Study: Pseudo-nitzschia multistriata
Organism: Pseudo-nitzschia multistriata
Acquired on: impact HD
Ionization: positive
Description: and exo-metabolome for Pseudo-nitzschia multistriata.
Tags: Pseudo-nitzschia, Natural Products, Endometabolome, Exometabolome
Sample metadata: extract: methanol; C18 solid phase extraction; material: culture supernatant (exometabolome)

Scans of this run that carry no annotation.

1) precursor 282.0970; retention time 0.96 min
123.0414[999]; 124.0491[661]; 110.0315[467]; 253.0913[205]; 221.1163[159]; 170.0872[128]; 137.0473[108]; 122.0347[94]; 144.0134[80]; 204.0856[70]; 119.0110[58]; 111.0344[47]

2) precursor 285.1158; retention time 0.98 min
119.0116[999]; 123.0416[937]; 124.0480[747]; 170.0878[539]; 110.0311[470]; 168.1092[436]; 93.0263[389]; 121.0286[366]; 129.0179[317]; 111.0042[257]; 123.0789[240]; 84.9830[232]; 68.9849[216]; 91.0093[215]; 161.0634[178]; 120.0126[153]; 144.0134[148]; 102.0489[138]; 137.0474[138]; 86.0154[131]; 111.0348[131]; 83.0062[129]

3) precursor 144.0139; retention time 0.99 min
112.9900[999]; 111.9822[343]; 144.0140[309]; 126.0001[229]; 113.9932[55]; 114.9860[52]

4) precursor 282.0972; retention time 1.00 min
123.0416[999]; 124.0491[792]; 110.0314[511]; 221.1169[213]; 253.0925[212]; 137.0470[147]; 144.0140[139]; 170.0885[79]; 204.0867[74]; 122.0334[73]; 125.0523[59]; 119.0112[51]; 223.0760[46]; 121.0270[42]; 139.0618[42]; 114.0508[42]

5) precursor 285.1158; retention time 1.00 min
123.0416[999]; 119.0111[585]; 124.0480[503]; 93.0260[496]; 110.0318[415]; 121.0277[377]; 168.1075[349]; 170.0869[349]; 144.0140[268]; 111.0037[260]; 129.0190[256]; 105.0289[255]; 86.0154[239]; 91.0106[209]; 84.9844[204]; 68.9845[196]; 120.0151[187]; 114.0530[182]; 86.0527[176]; 125.0542[174]; 83.0037[173]; 123.0794[159]

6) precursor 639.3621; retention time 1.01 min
302.1809[999]; 102.0490[131]; 303.1827[122]

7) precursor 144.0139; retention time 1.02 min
112.9900[999]; 111.9819[293]; 144.0140[292]; 126.0002[230]; 113.9940[64]; 114.9861[50]

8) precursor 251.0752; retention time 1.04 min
210.0444[999]; 251.0755[737]; 220.0541[462]; 179.0218[454]; 192.0298[157]; 211.0466[119]; 183.0324[110]; 123.0425[75]; 152.0077[68]; 135.0411[65]; 121.0640[57]; 146.0428[56]; 204.9207[55]; 119.0472[53]; 102.0489[49]; 174.0741[47]; 105.0272[44]; 180.0250[44]; 194.0294[42]; 221.0545[41]

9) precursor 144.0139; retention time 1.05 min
112.9900[999]; 111.9821[322]; 144.0137[247]; 126.0002[230]; 113.9938[55]

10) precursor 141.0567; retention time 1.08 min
112.9901[999]; 111.9831[337]; 126.0015[208]; 108.0408[106]; 78.9383[58]

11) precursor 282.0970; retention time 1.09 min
123.0417[999]; 124.0492[670]; 110.0308[413]; 253.0921[166]; 221.1148[140]; 121.0278[90]; 144.0134[84]; 122.0332[72]; 137.0480[72]; 119.0097[65]; 125.0537[59]; 204.0873[48]; 139.0604[48]

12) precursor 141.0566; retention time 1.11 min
112.9894[999]; 111.9813[318]; 126.0011[295]; 108.0404[162]; 98.0187[49]; 107.0328[46]; 115.0180[45]; 79.0067[41]

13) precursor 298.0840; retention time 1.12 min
123.0416[999]; 281.0901[744]; 110.0311[634]; 124.0490[622]; 253.0908[619]; 122.0343[408]; 144.0129[226]; 119.0117[199]; 139.0648[132]; 125.0551[95]; 282.0915[89]; 164.0617[87]; 251.0776[83]; 223.0768[80]; 221.1161[76]; 186.1186[69]; 80.9989[65]; 114.0542[58]; 283.0881[56]; 102.0487[55]; 111.0361[55]; 186.0861[50]

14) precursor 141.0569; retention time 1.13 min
112.9902[999]; 111.9817[379]; 126.0000[288]; 108.0404[208]; 93.0131[41]

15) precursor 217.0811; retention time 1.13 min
142.0885[999]; 132.9227[148]; 150.9382[132]; 139.0417[97]; 124.0747[72]; 91.0114[67]; 97.0218[60]; 123.0433[60]; 168.0708[60]; 119.0509[59]; 98.9303[56]; 187.0567[53]; 160.0459[52]; 160.0692[50]; 174.9514[50]

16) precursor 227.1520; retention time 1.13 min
114.0516[999]; 115.0547[131]; 109.0258[127]; 123.0429[112]; 107.0447[111]; 97.0236[97]; 165.0362[96]; 100.0718[79]; 121.0622[72]; 119.0493[70]; 79.0113[62]; 120.0423[58]; 227.1517[50]; 149.0999[49]; 147.0860[48]; 161.0118[48]; 212.1060[47]; 110.0181[46]; 156.9431[45]; 130.0841[44]; 163.0804[44]; 124.0520[40]

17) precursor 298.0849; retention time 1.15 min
123.0414[999]; 281.0894[938]; 110.0317[769]; 124.0494[724]; 253.0913[711]; 122.0335[436]; 144.0132[283]; 137.0479[188]; 114.0510[169]; 221.1153[166]; 119.0129[159]; 282.0885[140]; 167.0633[131]; 186.1246[128]; 251.0753[120]; 142.0004[107]; 223.0760[102]; 125.0523[101]; 254.0975[94]; 139.0634[89]; 133.0503[82]; 80.9986[82]

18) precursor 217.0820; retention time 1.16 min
142.0883[999]; 150.9367[216]; 91.0108[142]; 105.0269[109]; 143.0914[96]; 132.9207[88]; 168.9478[82]; 177.0047[77]; 174.0355[75]; 123.0449[64]; 131.0507[62]; 144.0465[62]; 125.0579[62]; 174.9527[60]; 184.0659[60]; 133.0659[58]; 199.0648[58]; 124.0746[57]; 95.0423[56]; 203.1134[56]; 79.0104[56]; 146.9417[56]

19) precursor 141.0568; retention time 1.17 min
112.9901[999]; 111.9818[530]; 108.0404[165]; 125.9996[87]; 81.0096[66]; 95.0424[55]; 85.9722[52]; 80.0027[48]; 71.9542[44]; 83.0044[40]

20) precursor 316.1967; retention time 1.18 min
102.0500[999]; 123.0795[369]; 316.1970[127]; 128.0704[126]; 84.0359[122]; 81.0235[112]; 114.9999[100]; 103.0538[75]; 95.0431[52]; 149.0264[52]; 124.0823[49]; 198.1216[45]; 144.0143[44]; 100.0334[41]

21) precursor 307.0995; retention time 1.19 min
305.1413[999]; 307.0999[351]; 144.0142[184]; 158.0438[110]; 119.0133[105]; 263.8833[102]; 175.0797[91]; 122.0325[85]; 135.0455[84]; 171.0846[83]; 177.0816[81]; 275.0890[80]; 192.0758[70]; 151.0468[68]; 262.0875[66]; 198.0582[63]; 119.0447[63]; 147.0502[63]; 182.9236[63]; 190.0638[60]; 195.0709[60]; 257.0979[60]

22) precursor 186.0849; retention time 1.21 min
186.0846[999]; 82.0196[220]; 100.0339[70]; 109.0254[60]; 125.9990[48]; 91.0114[38]; 138.0561[37]; 83.0042[30]; 138.9806[28]; 120.0423[24]; 81.0234[21]; 102.9543[20]; 107.0300[18]; 80.0039[18]; 94.0203[18]; 138.0927[18]; 137.0023[18]; 128.0221[17]; 86.0524[16]; 139.0586[16]; 143.0321[16]; 85.0179[16]

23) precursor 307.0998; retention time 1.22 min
305.1401[999]; 144.0149[428]; 307.1009[350]; 158.0497[150]; 193.0748[87]; 159.0817[75]; 161.0655[74]; 105.0041[73]; 186.1014[73]; 136.0412[72]; 114.0557[70]; 212.1158[68]; 233.1016[68]; 117.0307[60]; 192.1077[60]; 215.1141[57]; 259.2215[57]; 261.1382[57]; 193.0508[56]; 257.0807[55]; 146.0206[52]; 154.0569[52]

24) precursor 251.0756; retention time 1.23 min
210.0443[999]; 251.0753[700]; 220.0536[591]; 179.0230[435]; 183.0301[178]; 192.0318[157]; 221.0566[128]; 123.0410[77]; 212.0426[75]; 234.0457[65]; 152.0061[64]; 114.0534[53]; 211.0502[52]; 135.0278[46]; 204.9172[45]; 189.0808[42]; 178.0132[41]; 203.0276[41]

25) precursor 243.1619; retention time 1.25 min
102.0498[999]; 123.0798[409]; 81.0239[124]; 128.0700[112]; 103.0535[71]; 84.0359[53]; 202.0816[49]; 145.0166[44]

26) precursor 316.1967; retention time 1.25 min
102.0502[999]; 123.0788[343]; 316.1962[198]; 81.0235[128]; 114.9998[126]; 128.0705[126]; 84.0348[89]; 103.0526[79]; 198.1242[53]; 100.0347[42]

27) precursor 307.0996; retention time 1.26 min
305.1407[999]; 307.0992[417]; 144.0140[353]; 114.0518[167]; 158.0502[99]; 290.1206[96]; 215.1124[90]; 97.0234[89]; 192.1086[85]; 193.0580[84]; 116.0302[56]; 244.1152[51]; 170.9879[49]; 83.0404[49]; 105.0278[48]; 247.1169[48]; 277.0836[48]; 287.1140[48]; 84.0373[47]; 79.0066[46]; 89.0203[46]; 194.0526[45]

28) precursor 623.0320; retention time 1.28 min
623.0324[999]; 540.0029[793]; 477.9839[307]; 558.0143[301]; 475.9883[162]; 393.9599[156]; 455.9807[142]; 415.9632[135]; 541.0065[107]; 413.9688[98]; 351.9471[81]; 331.9405[76]; 457.9775[51]; 353.9435[44]; 289.9276[43]; 291.9217[37]

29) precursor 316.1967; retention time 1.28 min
102.0499[999]; 123.0791[412]; 316.1976[150]; 81.0237[126]; 128.0704[94]; 103.0535[85]; 84.0355[84]; 115.0008[74]; 198.1223[45]

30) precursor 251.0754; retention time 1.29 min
210.0446[999]; 220.0539[749]; 251.0753[712]; 179.0227[344]; 192.0338[215]; 221.0566[187]; 203.9112[148]; 183.0301[133]; 211.0470[104]; 219.0485[88]; 136.0374[77]; 212.0448[75]; 114.0527[70]; 122.0305[69]; 180.0232[68]; 165.0172[68]; 123.0427[64]; 204.9197[58]; 181.0195[55]; 133.0697[51]; 108.0420[50]; 126.0005[42]

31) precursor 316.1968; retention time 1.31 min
102.0499[999]; 123.0795[345]; 316.1981[171]; 128.0706[125]; 115.0009[108]; 81.0246[107]; 84.0353[84]; 198.1206[41]; 184.1396[41]

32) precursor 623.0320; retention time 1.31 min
623.0319[999]; 540.0029[901]; 477.9838[333]; 558.0159[314]; 475.9879[193]; 393.9610[181]; 455.9816[168]; 413.9677[123]; 415.9624[114]; 541.0053[110]; 331.9402[87]; 351.9487[62]; 289.9251[51]; 457.9771[48]; 559.0181[43]; 478.9827[39]; 373.9532[39]

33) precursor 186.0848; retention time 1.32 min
186.0848[999]; 82.0198[201]; 83.0034[78]; 125.9982[62]; 94.0239[55]; 174.9591[50]; 138.9859[49]; 120.9712[42]; 81.0234[41]; 125.0591[36]; 150.0578[32]; 100.0337[30]; 86.0504[30]; 168.0708[29]; 109.0261[28]; 86.0132[26]; 91.0121[25]; 80.0038[25]; 138.0561[23]; 93.0260[21]; 152.0349[20]; 85.0203[20]

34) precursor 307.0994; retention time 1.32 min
305.1407[999]; 307.1006[206]; 144.0132[120]; 121.0629[78]; 114.0519[68]; 158.0478[68]; 218.0906[62]; 195.0737[61]; 143.0513[58]; 173.0685[56]; 110.0192[49]; 228.1035[48]; 217.0991[47]; 123.0444[46]; 193.0366[44]; 165.0207[44]; 291.1085[43]; 137.0464[42]; 145.0702[42]; 133.0493[41]; 171.0883[41]

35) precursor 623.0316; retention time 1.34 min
623.0316[999]; 540.0033[829]; 477.9841[322]; 558.0136[265]; 393.9605[173]; 455.9801[161]; 475.9873[154]; 413.9677[108]; 415.9638[107]; 541.0070[103]; 331.9403[75]; 351.9466[72]; 289.9257[49]; 457.9784[43]; 559.0196[37]; 290.9094[37]

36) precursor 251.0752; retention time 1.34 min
210.0441[999]; 220.0531[559]; 179.0227[478]; 251.0763[472]; 192.0309[187]; 183.0311[110]; 221.0581[83]; 180.0270[65]; 211.0491[62]; 165.0148[57]; 222.0490[52]; 203.9119[50]; 212.0416[50]; 114.0513[47]; 135.0312[47]; 105.0299[42]

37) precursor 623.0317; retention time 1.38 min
623.0317[999]; 540.0026[858]; 477.9836[329]; 558.0143[295]; 475.9869[194]; 393.9599[161]; 455.9807[149]; 413.9678[104]; 415.9641[102]; 541.0063[97]; 331.9393[96]; 351.9465[71]; 289.9264[51]; 457.9791[48]; 353.9434[41]

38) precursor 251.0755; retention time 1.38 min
210.0445[999]; 251.0766[646]; 220.0534[540]; 179.0225[380]; 183.0314[173]; 192.0313[153]; 221.0552[75]; 211.0458[67]; 219.0458[62]; 123.0418[54]; 152.0071[54]; 180.0273[52]; 212.0390[50]; 234.0501[41]

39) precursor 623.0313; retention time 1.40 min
623.0324[999]; 540.0030[819]; 477.9836[302]; 558.0145[284]; 475.9866[170]; 393.9594[153]; 455.9813[135]; 415.9643[103]; 541.0051[95]; 413.9679[91]; 331.9401[72]; 351.9469[59]; 457.9765[50]; 289.9257[39]; 353.9445[37]

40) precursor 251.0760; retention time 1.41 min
210.0443[999]; 220.0547[637]; 251.0753[561]; 179.0219[440]; 192.0321[249]; 183.0308[168]; 221.0551[96]; 123.0429[88]; 180.0258[72]; 135.0311[72]; 231.0931[68]; 152.0070[58]; 219.0501[50]; 211.0480[43]

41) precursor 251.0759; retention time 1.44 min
210.0446[999]; 251.0751[656]; 220.0542[638]; 179.0220[390]; 183.0295[181]; 192.0299[123]; 211.0502[91]; 152.0081[83]; 180.0267[71]; 221.0593[62]; 165.0181[58]; 178.0164[55]; 203.9124[54]; 98.9832[46]; 212.0479[46]; 188.0743[43]

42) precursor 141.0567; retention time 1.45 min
112.9903[999]; 111.9823[393]; 108.0400[254]; 125.9993[215]; 80.0031[98]; 98.0185[69]; 106.0269[61]; 93.0156[41]

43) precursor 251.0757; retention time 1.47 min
210.0450[999]; 220.0534[711]; 251.0755[524]; 179.0236[271]; 192.0322[236]; 183.0298[119]; 211.0479[76]; 178.0151[65]; 180.0255[61]; 221.0554[61]; 152.0068[54]; 212.0450[51]; 219.0520[49]; 203.9111[48]; 234.0484[43]; 234.9332[42]

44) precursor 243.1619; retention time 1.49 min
102.0500[999]; 123.0794[384]; 81.0241[130]; 128.0703[124]; 84.0358[106]; 103.0529[45]; 184.1425[43]; 124.0821[41]

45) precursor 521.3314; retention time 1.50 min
485.3523[999]; 486.3572[307]; 102.0502[270]; 302.1789[104]; 487.3585[66]; 184.1430[45]

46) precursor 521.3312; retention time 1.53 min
485.3523[999]; 486.3551[320]; 102.0499[270]; 302.1806[128]; 487.3587[55]; 307.0992[43]

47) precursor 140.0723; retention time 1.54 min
108.0409[999]; 79.0069[192]; 81.0123[178]; 122.0581[166]; 112.9906[162]; 98.0192[145]; 96.9521[138]; 120.0420[119]; 121.0530[110]; 106.0222[96]; 138.0553[84]; 107.0285[68]; 93.0141[66]; 83.0067[65]; 80.0147[60]; 108.0176[60]; 126.0007[60]; 91.0104[53]

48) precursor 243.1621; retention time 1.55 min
102.0501[999]; 123.0792[358]; 81.0241[123]; 128.0705[110]; 84.0355[102]; 103.0533[41]

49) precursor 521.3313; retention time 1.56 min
485.3533[999]; 486.3569[306]; 102.0503[239]; 302.1814[145]; 307.0998[60]; 487.3614[42]

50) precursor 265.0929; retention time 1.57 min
123.0414[999]; 122.0330[329]; 265.0936[104]; 237.0926[65]; 220.0647[62]; 174.0733[58]; 137.0479[49]; 80.9995[47]; 191.1018[43]; 187.0793[42]; 96.0137[40]

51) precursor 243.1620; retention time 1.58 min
102.0499[999]; 123.0794[408]; 81.0240[146]; 84.0354[87]; 128.0703[80]; 103.0529[48]

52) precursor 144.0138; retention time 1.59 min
112.9899[999]; 111.9819[338]; 144.0141[270]; 126.0003[252]; 113.9942[69]; 114.9859[46]

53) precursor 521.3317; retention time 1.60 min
485.3539[999]; 486.3558[340]; 102.0500[270]; 302.1796[161]; 487.3593[87]; 184.1425[57]

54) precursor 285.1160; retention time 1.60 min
119.0119[999]; 93.0273[595]; 123.0419[507]; 121.0271[437]; 124.0470[393]; 91.0108[361]; 168.1084[311]; 68.9838[301]; 84.9831[291]; 111.0039[250]; 120.0136[231]; 99.0014[205]; 100.0340[200]; 129.0185[188]; 83.0030[176]; 281.0872[164]; 144.0112[160]; 95.0056[142]; 110.0330[140]; 111.0362[135]; 102.0505[134]; 139.0641[133]

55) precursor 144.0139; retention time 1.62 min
112.9900[999]; 111.9824[348]; 126.0005[212]; 144.0141[210]; 113.9932[57]

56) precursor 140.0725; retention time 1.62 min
108.0406[999]; 120.0424[263]; 121.0493[237]; 122.0574[195]; 96.9543[187]; 80.0046[182]; 93.0156[165]; 109.0445[158]; 112.9873[107]; 95.0436[87]; 92.0044[80]; 91.0111[78]; 140.0694[73]; 125.9969[70]; 98.0157[67]; 114.9667[67]; 81.0092[66]; 106.0233[59]; 79.0080[57]; 67.0047[54]

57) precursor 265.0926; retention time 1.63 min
123.0418[999]; 122.0341[350]; 265.0919[233]; 82.0071[145]; 80.9988[130]; 237.0985[110]; 137.0486[102]; 105.0288[80]; 124.0469[66]; 91.0098[64]; 191.1018[62]; 220.0643[52]; 174.0686[47]; 119.0456[47]; 147.0486[47]; 116.0137[45]; 135.0437[45]; 121.0647[44]; 107.0354[43]; 112.0376[41]; 134.0261[41]; 222.0852[41]

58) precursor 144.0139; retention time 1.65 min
112.9901[999]; 111.9822[427]; 125.9999[289]; 144.0138[262]; 113.9932[70]

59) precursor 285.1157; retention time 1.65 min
119.0111[999]; 121.0267[634]; 93.0270[591]; 123.0426[398]; 91.0107[374]; 129.0172[329]; 83.0032[320]; 84.9834[316]; 168.1077[312]; 68.9854[281]; 124.0475[272]; 122.0324[229]; 110.0306[221]; 102.0490[200]; 99.0023[176]; 111.0046[144]; 144.0152[143]; 86.9989[140]; 86.0146[136]; 109.0232[135]; 100.0352[121]; 131.0504[109]

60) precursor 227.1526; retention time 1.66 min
100.0698[999]; 123.0439[155]; 153.0599[119]; 137.0649[104]; 97.0230[91]; 121.0259[81]; 83.0404[74]; 101.0746[74]; 110.0210[68]; 163.9113[67]; 105.0275[63]; 209.1412[63]; 158.9581[62]; 135.0459[58]; 84.0315[56]; 170.0245[56]; 171.0796[53]; 95.0432[52]; 95.0060[52]

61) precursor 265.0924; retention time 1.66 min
123.0420[999]; 122.0343[187]; 174.0729[136]; 265.0932[102]; 124.0442[76]; 237.0920[63]; 80.9982[60]; 219.0976[48]; 220.0685[42]; 119.0484[42]; 105.0312[41]

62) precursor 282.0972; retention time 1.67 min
123.0417[999]; 124.0492[502]; 110.0313[360]; 253.0917[254]; 119.0115[205]; 121.0275[156]; 221.1175[147]; 137.0459[112]; 111.0041[91]; 93.0260[86]; 122.0328[83]; 84.9844[80]; 204.0896[77]; 144.0121[76]; 91.0117[67]; 89.0167[65]; 251.0741[64]; 223.0764[62]; 129.0188[54]; 264.1035[52]; 139.0627[51]; 147.0577[47]

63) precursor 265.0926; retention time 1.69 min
123.0412[999]; 122.0337[211]; 265.0929[203]; 220.0650[168]; 237.0924[101]; 124.0468[96]; 174.0731[78]; 80.9978[70]; 82.0073[68]; 191.1022[65]; 121.0637[53]; 135.0802[49]; 179.0330[48]; 137.0611[42]; 149.0599[41]
